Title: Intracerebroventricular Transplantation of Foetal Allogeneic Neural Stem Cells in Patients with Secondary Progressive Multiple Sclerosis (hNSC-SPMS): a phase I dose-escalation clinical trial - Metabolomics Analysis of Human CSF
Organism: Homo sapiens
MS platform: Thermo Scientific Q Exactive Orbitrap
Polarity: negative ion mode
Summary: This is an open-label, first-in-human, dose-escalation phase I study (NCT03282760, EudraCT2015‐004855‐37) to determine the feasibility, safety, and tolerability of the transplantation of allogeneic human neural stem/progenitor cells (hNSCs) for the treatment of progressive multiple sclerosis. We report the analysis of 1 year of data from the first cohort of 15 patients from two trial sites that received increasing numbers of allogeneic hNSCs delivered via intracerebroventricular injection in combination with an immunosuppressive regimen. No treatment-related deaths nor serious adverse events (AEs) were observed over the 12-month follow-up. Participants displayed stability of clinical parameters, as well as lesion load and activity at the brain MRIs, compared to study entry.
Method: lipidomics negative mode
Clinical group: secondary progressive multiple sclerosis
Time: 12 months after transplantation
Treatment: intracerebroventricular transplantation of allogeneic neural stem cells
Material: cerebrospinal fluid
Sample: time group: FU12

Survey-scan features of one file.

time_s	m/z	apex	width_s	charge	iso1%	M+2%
141	304.9643	3.8e5	4	-	-	-
141	452.0725	3.4e5	14	1	30	19
141	318.0361	3.2e5	5	-	-	-
141	509.0643	3.1e5	4	1	45	-
141	419.0505	2.3e5	4	1	39	20
141	531.0462	2.3e5	4	1	38	-
141	429.0463	1.6e5	6	-	-	-
141	577.0677	1.3e5	6	1	36	108
141	232.9242	1.2e5	4	-	-	-
142	255.2328	1.0e7	5	1	17	1
142	645.3173	5.5e5	3	1	52	27
142	433.0664	3.8e5	11	1	35	18
142	337.2364	2.3e5	4	-	-	-
142	431.3016	1.9e5	12	1	30	-
142	375.0251	1.8e5	9	1	17	-
143	388.2795	1.3e5	5	-	-	-
143	312.0988	1.9e5	4	-	-	-
144	695.3125	5.9e5	4	1	42	-
144	205.1590	3.9e5	6	1	13	-
145	389.2910	1.1e6	4	1	20	-
145	223.3775	6.1e5	6	-	-	-
146	224.0278	3.5e7	14	-	-	-
146	313.0786	1.6e7	5	-	-	-
146	314.0778	3.0e6	5	-	-	-
146	315.0751	2.0e6	5	1	15	5
146	571.1116	7.4e5	6	1	47	70
146	222.6832	5.5e5	7	-	-	-
146	581.1406	4.3e5	6	1	42	37
146	395.0687	3.5e5	4	1	36	28
146	281.2488	2.5e5	6	-	-	-
146	238.6768	2.0e5	10	-	-	-
146	222.9362	1.9e5	5	-	-	-
146	283.0857	2.8e5	14	-	-	-
146	598.1307	1.4e5	3	-	-	-
147	241.0563	7.9e6	15	1	3	1
147	241.0628	1.0e6	14	-	-	-
147	636.0369	1.3e5	8	-	-	-
147	166.0863	2.5e5	22	-	-	-
147	510.0098	1.5e5	5	-	-	-
148	463.0591	5.9e5	6	1	39	25
